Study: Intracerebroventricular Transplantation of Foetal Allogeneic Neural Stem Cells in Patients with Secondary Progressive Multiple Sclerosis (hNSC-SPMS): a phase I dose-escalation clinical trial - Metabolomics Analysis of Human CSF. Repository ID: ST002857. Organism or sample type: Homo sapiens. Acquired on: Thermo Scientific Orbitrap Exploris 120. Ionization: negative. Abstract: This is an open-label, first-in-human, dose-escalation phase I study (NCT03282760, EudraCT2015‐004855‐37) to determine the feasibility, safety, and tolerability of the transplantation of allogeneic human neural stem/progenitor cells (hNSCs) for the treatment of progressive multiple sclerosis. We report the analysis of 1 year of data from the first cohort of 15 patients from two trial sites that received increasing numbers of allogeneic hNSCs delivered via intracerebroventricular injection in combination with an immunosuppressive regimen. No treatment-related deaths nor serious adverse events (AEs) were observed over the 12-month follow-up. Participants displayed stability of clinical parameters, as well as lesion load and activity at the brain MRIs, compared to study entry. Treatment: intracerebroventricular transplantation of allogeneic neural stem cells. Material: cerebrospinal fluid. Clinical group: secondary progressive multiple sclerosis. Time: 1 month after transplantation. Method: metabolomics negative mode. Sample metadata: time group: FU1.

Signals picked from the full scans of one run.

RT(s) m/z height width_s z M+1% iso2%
137 449.043 1.4e7 1 1 27 19
137 671.100 1.1e7 1 1 58 38
137 377.004 5.8e6 1 1 24 -
137 521.083 5.3e6 1 1 38 28
137 429.047 4.1e6 1 1 15 -
137 509.064 2.9e6 1 1 25 -
137 304.964 1.8e6 1 - - -
138 223.028 1.3e8 1 1 5 10
138 224.028 1.9e7 1 1 5 6
138 433.066 3.6e6 1 1 27 -
138 241.039 3.5e6 2 1 4 9
138 373.099 3.2e7 1 1 18 15
138 349.055 2.7e7 1 - - -
138 351.052 1.2e7 1 - - -
138 359.084 1.1e7 1 1 17 15
138 350.054 4.0e6 1 - - -
138 499.072 2.2e6 1 1 26 44
138 352.051 1.7e6 1 - - -
138 445.085 1.4e6 1 1 25 -
138 313.078 1.5e8 1 - - -
138 314.078 2.6e7 1 1 11 9
138 315.076 2.1e7 1 1 3 4
138 627.164 4.9e6 1 1 43 -
138 447.064 2.1e6 1 1 34 21
138 535.098 1.9e7 2 1 41 23
138 625.149 5.0e6 2 1 51 31
138 661.125 3.9e6 2 1 50 66
138 431.033 2.9e6 1 1 25 15
138 635.037 2.2e6 1 1 50 56
138 367.213 1.6e6 1 - - -
139 433.066 3.7e6 1 1 24 18
139 373.045 2.4e7 1 1 23 17
139 409.022 4.8e6 1 1 21 43
139 371.066 1.4e6 2 1 22 -
140 499.072 2.0e6 2 - - -
140 365.265 4.6e6 6 1 19 32
140 341.174 2.0e6 6 1 15 40
140 185.155 1.7e6 1 1 15 -
141 433.066 2.7e7 1 1 27 18
141 419.051 4.3e6 1 1 24 15
141 373.045 4.3e7 1 1 23 16
141 409.022 1.2e7 1 1 24 53
141 449.098 1.4e6 1 1 21 14
141 671.100 2.3e6 3 1 61 36
142 743.139 8.9e6 3 1 64 45
142 779.116 1.6e6 3 1 65 71
142 185.155 2.5e6 1 1 12 -
142 233.155 3.9e6 1 - - -
143 333.228 2.6e6 1 - - -
143 433.317 2.5e6 2 1 25 -
143 409.273 1.6e6 1 1 24 30
144 165.041 7.0e8 1 1 4 7
144 423.074 1.2e8 1 1 26 49
144 166.040 7.3e7 1 1 4 3
144 149.010 5.8e7 1 1 3 7
144 225.062 2.3e7 1 1 7 6
144 427.067 8.3e6 1 1 16 6
144 447.064 7.1e6 1 1 29 18
144 150.009 5.7e6 1 1 4 3
144 387.097 4.3e6 2 - - -
144 299.026 3.7e6 2 - - -
144 433.103 2.9e6 1 1 24 21
144 226.062 1.9e6 1 - - -
144 450.093 1.5e6 1 1 20 12
144 431.301 2.6e6 1 - - -
144 407.257 1.4e6 1 - - -
145 373.045 4.3e7 1 1 23 16
145 499.072 2.2e7 1 1 33 54
145 463.095 7.0e6 1 1 34 17
145 301.006 5.6e6 1 - - -
145 526.091 4.9e6 1 1 41 19
145 433.066 1.6e6 1 - - -
145 503.065 1.5e6 1 - - -
145 449.043 3.4e7 1 1 27 22
145 575.070 3.1e7 1 1 41 54
145 521.083 1.7e7 1 1 38 24
145 403.092 1.2e7 1 1 22 14
145 377.004 7.8e6 1 1 20 19
145 602.089 7.6e6 1 1 42 25
145 599.060 5.4e6 1 1 45 33
145 509.064 4.7e6 1 1 35 19
145 635.037 3.4e6 1 1 40 -
145 579.064 3.3e6 1 1 26 11
145 439.069 3.0e6 1 1 27 48
145 599.115 2.8e6 1 1 38 28
145 304.964 2.1e6 1 - - -
145 463.113 2.0e6 1 1 28 21
145 657.029 1.8e6 2 1 45 52
145 585.099 1.5e6 1 1 41 -
145 437.025 1.4e6 1 - - -
146 743.194 1.6e6 3 1 58 36
147 313.078 1.3e8 3 1 2 12
147 239.060 8.2e7 3 1 6 11
147 719.149 4.3e7 3 1 59 76
147 223.028 3.6e7 3 1 5 9
147 297.047 2.7e7 2 1 3 12
147 91.022 2.5e7 3 1 2 3
147 314.077 2.0e7 3 1 12 10
147 240.059 1.3e7 3 1 7 5
147 746.168 9.5e6 3 1 57 37
147 729.178 7.6e6 3 1 59 41
147 224.028 5.2e6 2 1 6 5
147 298.047 5.0e6 1 1 6 11
147 299.026 3.7e6 1 - - -
147 433.317 2.7e6 1 1 36 -
147 150.009 2.5e6 3 - - -
147 637.034 2.5e6 1 - - -
147 315.058 2.0e6 1 - - -
147 468.290 1.7e6 2 1 17 -
147 445.354 1.4e6 3 - - -
147 373.045 2.0e7 1 1 21 16
147 499.072 6.4e6 1 1 33 48
147 301.006 3.1e6 1 - - -
147 463.095 2.8e6 1 1 28 24
147 526.091 2.5e6 1 1 37 18
148 431.301 2.3e6 1 1 33 -
148 407.257 1.5e6 1 - - -
148 199.170 4.2e6 1 1 11 -
148 529.466 1.8e6 1 1 26 -
149 447.118 7.0e6 1 1 26 15
149 297.047 3.2e7 2 1 3 14
149 423.074 1.1e7 2 1 25 49
149 298.046 5.7e6 2 1 9 10
149 305.197 2.2e6 6 1 14 -
149 315.058 2.1e6 1 - - -
150 387.097 6.8e6 2 1 24 18
150 225.008 1.7e6 3 - - -
150 365.218 3.1e6 7 1 12 -
150 447.064 1.0e7 2 1 31 20
150 519.104 2.5e6 2 1 40 24
151 483.041 3.5e6 2 1 29 49
151 507.085 2.6e6 2 1 31 21
151 225.186 2.9e6 1 1 15 -
152 365.265 3.5e6 6 - - -
152 389.309 4.1e7 6 1 23 3
152 375.294 3.7e6 6 1 19 3
152 361.260 1.2e7 1 1 21 -
152 635.037 3.6e6 1 1 50 63
152 337.215 3.3e6 1 1 18 33
152 599.060 2.7e6 1 1 47 33
153 581.104 4.2e6 1 1 39 26
153 449.044 1.6e6 1 1 32 -
153 507.085 1.8e7 1 1 34 18
153 493.070 2.1e6 1 1 33 20
153 523.062 1.9e6 1 - - -
154 447.064 1.1e7 2 1 30 21
154 483.041 6.0e6 1 1 30 51
154 225.008 2.4e6 2 1 5 -
154 463.059 1.7e7 1 1 28 19
154 589.086 1.6e7 1 1 38 57
154 521.083 7.8e6 1 1 40 40
154 616.105 3.5e6 1 1 38 25
154 391.019 1.9e6 1 1 16 -
154 149.010 1.2e7 1 1 4 7
154 225.062 7.3e6 2 1 7 7
154 524.112 3.4e6 2 1 45 25
154 599.060 2.9e6 1 1 54 48
154 158.939 2.4e6 16 - - -
154 725.087 1.4e6 1 1 50 58
155 239.059 7.4e8 2 1 5 10
155 223.028 3.1e8 1 1 5 10
155 497.093 1.3e8 1 1 33 51
155 165.041 1.1e8 2 1 0 6
155 240.059 1.1e8 2 1 9 7
155 224.028 4.4e7 1 1 6 8
155 166.040 1.1e7 2 1 5 4
155 501.086 9.7e6 2 1 27 10
155 166.044 4.9e6 2 1 12 7
155 507.121 4.0e6 2 1 45 26
155 299.026 3.8e6 1 - - -
155 243.053 2.8e6 1 - - -
155 91.022 2.7e6 2 - - -
155 241.039 1.8e6 2 - - -
155 227.022 1.4e6 1 - - -
155 373.045 1.5e6 2 1 22 25
155 869.166 1.7e6 2 1 62 72
155 337.215 8.9e6 1 1 21 34
155 523.062 8.4e6 1 1 38 21
155 745.137 6.8e6 11 1 48 21
155 365.265 3.6e6 10 1 20 40
155 509.362 3.3e6 1 1 23 33
155 649.089 2.5e6 1 1 55 58
155 806.135 2.4e6 5 1 63 48
155 213.186 2.1e6 1 - - -
155 893.156 1.6e6 6 1 68 73
156 361.259 3.6e7 1 1 22 2
156 347.244 2.3e6 1 - - -
157 779.116 6.7e6 5 1 66 77
157 447.064 3.0e6 3 - - -
157 371.066 4.2e6 1 1 24 17
158 463.059 4.7e6 2 1 28 19
158 523.062 3.9e6 1 1 38 27
158 599.060 2.4e6 1 1 47 32
158 521.083 2.1e6 2 1 31 38
158 803.160 2.0e6 5 1 65 49
158 649.089 1.7e6 2 1 47 67
158 589.086 1.7e6 2 1 42 67
158 725.087 1.5e6 1 1 54 68
158 695.312 1.6e6 1 1 41 -
159 239.202 1.8e6 1 1 20 -
159 297.047 2.9e6 1 1 6 13
159 647.110 1.5e6 1 1 48 63
160 599.060 3.0e6 1 1 39 24
160 387.061 2.3e6 1 1 23 18
161 671.100 1.8e7 1 1 56 37
161 707.076 4.6e6 1 1 66 73
161 734.095 2.1e6 1 1 61 47
161 155.002 2.7e6 1 - - -
161 311.099 7.9e7 2 1 3 14
161 371.120 6.4e7 2 1 18 13
161 312.098 1.3e7 2 1 13 10
161 533.156 8.0e6 1 1 38 25
161 461.116 5.6e6 1 1 31 21
161 141.017 4.6e6 2 1 6 -
161 357.105 2.0e6 2 1 18 16
161 118.927 1.6e6 13 - - -
161 347.076 1.4e6 2 1 21 56
161 239.078 1.4e6 2 1 6 8
162 299.026 4.9e6 1 - - -
163 671.100 1.5e7 2 1 55 40
163 707.076 6.2e6 2 1 63 78
163 734.096 2.1e6 1 1 52 41
163 731.121 1.7e6 2 1 56 37
163 519.104 1.4e6 5 1 40 -
164 743.139 1.4e7 11 1 66 -
164 869.165 3.4e6 5 1 83 96
164 833.189 1.4e6 5 1 78 61
164 375.275 1.9e6 1 1 22 -
164 227.202 8.2e6 1 1 15 -
165 371.066 5.0e6 2 1 23 16
165 224.028 2.9e6 4 1 6 -
165 225.025 1.8e6 4 - - -
165 299.026 3.4e6 2 1 5 -
165 297.047 3.5e6 4 1 5 2
165 868.187 3.1e6 4 - - -
165 112.986 1.9e6 31 - - -
166 597.081 1.7e6 2 1 40 28
166 633.058 1.3e6 2 1 50 54
166 239.060 5.0e7 4 1 6 10
166 223.028 1.9e7 4 1 5 -
166 165.041 1.4e7 4 - - -
166 581.104 9.8e6 1 1 48 28
166 557.060 6.4e6 1 1 41 56
166 521.083 3.2e6 1 1 43 27
166 314.077 3.1e6 4 - - -
166 315.075 2.8e6 3 1 4 6
166 166.040 1.5e6 4 - - -
166 584.079 1.5e6 1 1 41 31
166 313.079 1.8e7 4 - - -
166 240.059 7.8e6 4 1 7 4
166 867.187 4.0e6 4 - - -
166 91.022 3.8e6 4 1 4 -
166 375.024 3.5e6 1 1 23 17
166 869.186 3.0e6 3 1 56 -
167 447.064 3.1e7 1 1 32 19
167 573.091 1.2e7 1 1 40 58
167 600.110 3.7e6 1 1 49 31
167 537.114 2.9e6 1 1 34 26
167 504.122 6.5e6 2 1 30 18
167 445.084 1.4e6 3 1 39 -
168 461.116 3.2e8 2 1 39 21
168 497.093 2.6e8 2 1 41 55
168 521.137 9.5e7 2 1 39 21
168 923.239 7.7e7 1 1 84 70
168 524.112 5.0e7 2 1 34 20
168 507.122 3.5e7 2 1 35 21
168 501.086 2.2e7 2 1 25 6
168 389.077 5.6e6 2 1 25 21
168 465.109 5.0e6 2 1 29 -
168 815.179 2.1e6 1 1 60 69
168 715.341 1.7e6 1 1 36 -
168 543.119 1.5e6 2 - - -
168 707.076 2.4e6 1 1 71 77
169 671.100 9.6e6 1 1 56 35
169 253.217 5.1e6 1 1 16 -
169 583.495 4.1e6 1 1 31 -
169 734.095 1.7e6 1 1 54 -
169 389.291 1.3e8 2 1 23 3
169 365.246 5.0e7 2 1 20 31
169 375.275 1.4e7 2 1 23 3
170 372.276 1.4e6 2 1 19 -
170 593.122 1.2e7 2 1 47 29
170 867.187 4.6e6 3 1 74 92
170 509.362 2.5e6 3 - - -
170 659.027 2.0e6 1 1 44 34
170 894.205 1.6e6 2 1 59 45
170 443.242 1.5e6 6 - - -
170 653.144 3.5e6 2 1 44 35
170 629.099 1.8e6 2 1 48 59
171 116.929 6.0e7 4 - - -
171 117.929 6.7e6 4 1 8 -
171 114.934 2.9e6 4 - - -
171 467.287 2.0e6 4 1 32 -
171 118.927 1.6e6 4 - - -
171 241.217 1.6e6 2 1 16 -
171 315.058 1.4e6 1 - - -
172 239.060 6.2e8 2 1 5 10
172 313.078 2.1e8 2 1 2 14
172 223.028 2.1e8 2 1 5 10
172 571.111 1.5e8 2 1 47 59
172 240.059 8.9e7 2 1 8 8
172 91.022 4.1e7 2 1 3 3
172 314.077 3.5e7 2 1 12 10
172 224.028 3.2e7 2 1 5 6
172 165.041 2.6e7 2 1 4 7
172 297.047 2.5e7 1 1 5 13
172 575.105 1.5e7 2 1 35 10
172 598.131 1.0e7 2 1 42 26
172 581.140 9.5e6 2 1 47 33
172 581.104 8.4e6 1 1 32 21
172 298.046 4.3e6 2 1 11 -
172 373.045 3.9e6 1 1 20 18
172 299.026 3.4e6 2 - - -
172 149.009 2.4e6 2 - - -
172 92.022 2.2e6 2 - - -
172 166.040 2.1e6 4 - - -
172 243.053 2.1e6 2 - - -
172 74.991 1.7e6 2 - - -
172 317.072 1.4e6 2 - - -
172 557.060 2.2e6 2 1 40 49
172 521.137 2.5e8 2 1 43 22
172 497.093 6.0e7 2 1 34 53
172 507.122 2.7e7 2 1 32 21
172 524.112 1.3e7 2 1 31 16
172 389.076 6.6e6 2 1 24 17
172 501.086 4.4e6 2 1 31 -
172 134.895 1.3e6 4 - - -
173 365.265 1.5e6 1 1 16 38
174 533.406 3.0e6 4 1 38 5
174 893.156 1.6e6 5 1 85 78
174 389.291 2.8e8 2 1 24 3
174 375.275 2.6e7 2 1 21 3
174 367.243 2.0e7 2 - - -
174 366.250 1.3e7 2 1 8 -
174 429.195 4.4e6 1 1 24 -
174 659.547 1.1e7 2 1 40 10
174 255.233 5.0e6 2 1 17 -
174 372.276 1.8e6 2 1 23 -
175 365.246 5.9e7 3 - - -
175 368.247 3.8e6 2 - - -
175 241.217 7.6e6 1 1 13 -
175 571.494 7.0e6 1 1 33 8
176 509.362 2.1e6 3 1 31 33
176 721.128 1.8e6 2 1 61 69
176 497.093 3.0e6 7 - - -
176 375.294 2.3e6 7 - - -
176 571.112 2.0e6 5 - - -
176 499.090 1.6e6 6 1 30 -
176 132.868 1.4e6 7 - - -
176 389.309 2.5e7 7 1 21 -
176 141.017 1.6e6 7 - - -
178 593.122 1.3e7 5 1 50 32
178 743.194 7.2e6 5 1 60 42
178 683.172 5.0e6 5 1 57 37
178 746.168 3.0e6 5 1 65 45
178 729.178 1.4e6 5 1 61 -
178 719.149 1.3e7 5 1 61 70
179 373.045 1.6e6 2 1 23 15
180 415.307 1.4e6 3 1 24 4
181 365.265 2.7e6 7 1 19 36
182 521.083 7.9e7 2 1 47 26
182 647.110 6.5e7 2 1 56 72
182 611.133 1.7e7 2 1 49 31
182 674.129 1.5e7 2 1 48 31
182 449.043 8.0e6 2 1 32 23
182 581.104 5.5e6 2 1 36 23
182 729.069 3.8e6 2 1 59 51
183 377.004 1.6e6 2 1 28 20
183 743.139 7.8e6 4 1 65 46
183 671.100 4.1e6 4 1 50 31
183 803.160 4.1e6 4 1 66 46
184 779.116 3.5e6 4 1 66 87
184 112.986 2.0e6 24 - - -
184 597.081 1.4e6 3 1 54 42
186 390.313 5.3e6 11 1 12 3
186 141.017 1.5e6 5 1 6 -
186 533.406 1.5e6 5 1 36 6
186 731.067 1.5e6 2 1 57 45
186 857.093 1.4e6 2 1 61 79
187 403.306 3.7e6 2 1 24 3
187 373.045 1.8e6 2 1 25 18
187 379.262 1.7e6 2 1 27 35
188 461.080 4.7e6 2 1 28 19
188 587.107 2.4e6 2 1 46 63
188 365.265 3.9e6 10 1 21 39
188 509.362 1.8e6 12 - - -
189 255.233 5.3e7 2 1 18 1
189 585.528 5.2e6 2 1 40 7
189 351.221 2.6e6 2 1 14 4
189 707.076 4.4e6 2 1 58 73
189 671.100 2.4e6 1 1 60 39
191 571.112 3.1e6 5 1 41 60
192 281.249 2.8e6 2 1 19 2
193 671.154 1.6e6 2 1 52 33
194 134.895 1.9e6 16 - - -
194 417.322 6.9e7 2 1 26 4
194 393.278 4.8e7 2 1 23 31
194 649.107 1.0e7 2 - - -
194 403.307 7.5e6 2 1 24 3
194 611.133 6.4e6 2 1 47 30
